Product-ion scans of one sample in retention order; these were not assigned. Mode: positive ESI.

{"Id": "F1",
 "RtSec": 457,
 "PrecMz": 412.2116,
 "m_z": [228.0514, 245.0516, 335.1627, 351.1616, 352.1689, 353.1771, 369.1685, 371.1886, 383.1992, 385.1970],
 "intensity": [25, 30, 73, 71, 26, 87, 41, 100, 34, 40]}

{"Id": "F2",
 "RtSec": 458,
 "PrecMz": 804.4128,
 "m_z": [152.0722, 220.0381, 220.0742, 221.0401, 250.0424, 304.0848, 337.2717, 339.2856, 340.2889, 558.3289],
 "intensity": [14, 33, 7, 7, 9, 5, 6, 100, 17, 7]}

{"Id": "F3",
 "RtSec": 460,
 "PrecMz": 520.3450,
 "m_z": [184.0751, 191.0814, 207.0352, 219.8860, 223.8213, 256.9288, 263.2375, 337.2693, 367.2550, 371.9029],
 "intensity": [100, 9, 11, 9, 10, 9, 12, 19, 10, 11]}

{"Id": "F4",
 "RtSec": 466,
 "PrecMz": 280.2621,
 "m_z": [147.0126, 149.0244, 155.9672, 156.9754, 158.9908, 162.9040, 164.9293, 168.0799, 171.9382, 195.9043],
 "intensity": [13, 100, 12, 11, 10, 15, 12, 10, 11, 11]}

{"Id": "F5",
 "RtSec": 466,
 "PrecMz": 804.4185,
 "m_z": [152.0724, 170.0824, 188.0936, 220.0409, 294.0750, 339.2901, 340.2898, 540.3063, 558.3176, 559.3201],
 "intensity": [51, 10, 11, 10, 12, 100, 23, 23, 53, 22]}

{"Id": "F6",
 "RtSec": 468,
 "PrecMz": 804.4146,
 "m_z": [152.0702, 188.0859, 206.0978, 220.0373, 294.0786, 339.2921, 340.2915, 540.3070, 558.3199, 559.3201],
 "intensity": [32, 10, 9, 15, 17, 100, 31, 17, 60, 20]}

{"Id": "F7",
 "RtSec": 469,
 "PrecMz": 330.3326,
 "m_z": [172.8650, 190.8692, 200.8624, 201.8622, 202.8726, 208.8863, 222.8991, 226.9066, 312.3186, 330.3369],
 "intensity": [31, 38, 40, 19, 20, 31, 24, 26, 18, 100]}

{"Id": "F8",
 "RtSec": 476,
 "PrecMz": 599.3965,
 "m_z": [146.9897, 155.0173, 307.1626, 308.1540, 309.1501, 310.1542, 326.1585, 327.1584, 328.1632, 341.1747],
 "intensity": [19, 10, 9, 10, 100, 21, 10, 85, 17, 45]}

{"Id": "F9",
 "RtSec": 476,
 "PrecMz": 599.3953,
 "m_z": [145.0167, 155.0187, 180.0267, 309.1501, 310.1463, 327.1599, 327.2100, 328.1599, 341.1785, 400.6815],
 "intensity": [12, 16, 11, 100, 16, 99, 17, 13, 19, 11]}

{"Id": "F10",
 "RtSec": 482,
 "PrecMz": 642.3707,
 "m_z": [152.0702, 188.0907, 206.1033, 208.0698, 333.1447, 339.2871, 340.2976, 460.4751, 496.3681, 540.2795],
 "intensity": [13, 86, 16, 10, 10, 100, 25, 10, 10, 10]}

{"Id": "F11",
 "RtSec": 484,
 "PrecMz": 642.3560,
 "m_z": [152.0726, 188.0980, 189.0921, 206.1109, 228.0661, 339.2879, 340.2797, 410.2744, 417.8476, 453.0229],
 "intensity": [32, 47, 13, 13, 16, 100, 23, 13, 13, 14]}

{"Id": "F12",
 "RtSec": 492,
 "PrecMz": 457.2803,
 "m_z": [187.1294, 233.8122, 234.7706, 276.8204, 291.8680, 306.7732, 349.2046, 355.1970, 393.1171, 412.7919],
 "intensity": [72, 80, 90, 100, 76, 90, 80, 80, 88, 71]}

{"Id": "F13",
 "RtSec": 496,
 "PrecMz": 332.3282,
 "m_z": [172.8597, 186.8804, 190.8689, 196.9038, 232.9841, 240.2680, 240.2993, 241.2780, 254.8771, 332.3268],
 "intensity": [8, 8, 23, 7, 7, 100, 9, 12, 8, 18]}

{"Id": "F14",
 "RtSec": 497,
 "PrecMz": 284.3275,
 "m_z": [152.9099, 156.0042, 172.0190, 174.0139, 175.9500, 188.9261, 200.8712, 221.2239, 223.8812, 284.3299],
 "intensity": [11, 9, 13, 11, 11, 10, 12, 10, 10, 100]}

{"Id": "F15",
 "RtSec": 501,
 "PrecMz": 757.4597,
 "m_z": [184.0745, 184.0924, 189.8782, 277.2198, 359.0728, 385.3195, 398.3555, 435.2569, 566.3729, 578.5222],
 "intensity": [100, 85, 74, 95, 62, 64, 62, 66, 78, 62]}

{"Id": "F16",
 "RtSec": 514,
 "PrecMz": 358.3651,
 "m_z": [169.9956, 170.9129, 173.9703, 199.0714, 232.9026, 240.9451, 340.3453, 341.3698, 356.2531, 358.3653],
 "intensity": [7, 9, 7, 7, 7, 8, 10, 13, 8, 100]}

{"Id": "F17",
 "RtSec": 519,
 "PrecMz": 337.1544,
 "m_z": [155.0143, 165.0348, 179.0554, 205.0693, 207.0874, 251.0717, 253.0838, 271.0981, 273.1105, 291.1256],
 "intensity": [59, 55, 100, 56, 74, 82, 66, 58, 47, 51]}

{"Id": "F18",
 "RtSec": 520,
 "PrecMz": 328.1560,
 "m_z": [149.1298, 186.2226, 187.2250, 190.8687, 190.8907, 239.1457, 254.2545, 304.1792, 305.1842, 326.3752],
 "intensity": [20, 71, 21, 21, 17, 18, 26, 25, 18, 100]}

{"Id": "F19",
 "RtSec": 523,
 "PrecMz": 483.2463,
 "m_z": [149.1353, 180.8428, 252.7400, 257.8643, 292.8438, 294.2354, 327.8351, 347.7497, 419.0430, 483.2464],
 "intensity": [7, 6, 6, 7, 6, 6, 7, 9, 7, 100]}

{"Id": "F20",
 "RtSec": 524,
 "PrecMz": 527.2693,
 "m_z": [228.2395, 235.0344, 240.9825, 259.1096, 341.2974, 341.3573, 363.8044, 373.2543, 397.1057, 527.2765],
 "intensity": [7, 8, 7, 10, 8, 7, 7, 9, 8, 100]}

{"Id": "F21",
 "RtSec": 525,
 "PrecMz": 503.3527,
 "m_z": [144.9567, 156.8981, 178.9280, 258.1640, 319.7992, 376.1888, 392.8327, 413.3403, 498.0055, 503.3579],
 "intensity": [8, 8, 9, 9, 13, 8, 8, 9, 10, 100]}

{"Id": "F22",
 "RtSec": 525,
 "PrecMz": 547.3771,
 "m_z": [149.0292, 200.8211, 217.8114, 239.8790, 256.8076, 267.1565, 307.0303, 389.8273, 417.7609, 452.2671],
 "intensity": [100, 60, 68, 72, 67, 81, 67, 67, 64, 64]}

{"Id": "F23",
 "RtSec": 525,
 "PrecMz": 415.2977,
 "m_z": [151.9749, 197.1235, 207.8764, 254.8821, 268.8838, 283.2558, 284.2957, 305.0987, 413.3145, 415.3015],
 "intensity": [7, 7, 7, 8, 9, 8, 7, 7, 7, 100]}

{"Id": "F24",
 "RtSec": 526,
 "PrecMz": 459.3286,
 "m_z": [147.0831, 149.0276, 172.8908, 204.8770, 238.0571, 245.8716, 279.1517, 353.8438, 457.2726, 459.3296],
 "intensity": [5, 6, 4, 4, 5, 6, 5, 4, 12, 100]}

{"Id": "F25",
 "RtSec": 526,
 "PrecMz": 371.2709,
 "m_z": [172.8720, 173.8764, 190.8698, 201.8638, 218.8698, 219.8722, 236.8730, 324.3229, 325.3391, 371.2754],
 "intensity": [10, 10, 10, 27, 12, 16, 14, 100, 16, 48]}

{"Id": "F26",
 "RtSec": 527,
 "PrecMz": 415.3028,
 "m_z": [191.9817, 202.8624, 229.8257, 283.1060, 284.2956, 287.9622, 324.0496, 334.0283, 335.1704, 415.3021],
 "intensity": [8, 9, 8, 13, 15, 8, 8, 10, 9, 100]}

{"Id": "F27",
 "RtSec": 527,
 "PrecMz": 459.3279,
 "m_z": [145.9623, 146.9816, 155.0148, 285.1176, 305.9013, 353.8516, 385.8189, 457.2690, 457.3527, 459.3291],
 "intensity": [10, 8, 8, 8, 9, 8, 8, 12, 9, 100]}

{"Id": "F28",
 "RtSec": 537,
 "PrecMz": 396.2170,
 "m_z": [259.0631, 333.1470, 335.1676, 336.1746, 337.1891, 338.1840, 353.1790, 355.1946, 356.2089, 369.2075],
 "intensity": [20, 26, 77, 33, 100, 24, 44, 92, 20, 33]}

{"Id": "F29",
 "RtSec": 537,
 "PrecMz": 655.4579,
 "m_z": [146.9906, 336.1738, 337.1806, 338.1853, 354.1941, 355.1942, 356.1964, 369.2094, 370.2065, 373.2085],
 "intensity": [13, 29, 100, 22, 15, 99, 17, 34, 17, 9]}

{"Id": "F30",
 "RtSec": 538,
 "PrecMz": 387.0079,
 "m_z": [172.1168, 201.9456, 317.2019, 324.3301, 327.2238, 345.2371, 363.2463, 377.2602, 377.3030, 387.0132],
 "intensity": [100, 41, 16, 15, 48, 16, 78, 24, 21, 57]}

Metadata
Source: Pseudomonas psychrophila
Method: Bruker compact qTOF, 90% methanol
Strain: JB418
Extract: acetonitrile
Medium: 10% cheese curd agar
Data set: 20200311 Pseudomonas psychrophila sp JB418 MS2
Keywords: Pseudomonas psychrophila
Accession: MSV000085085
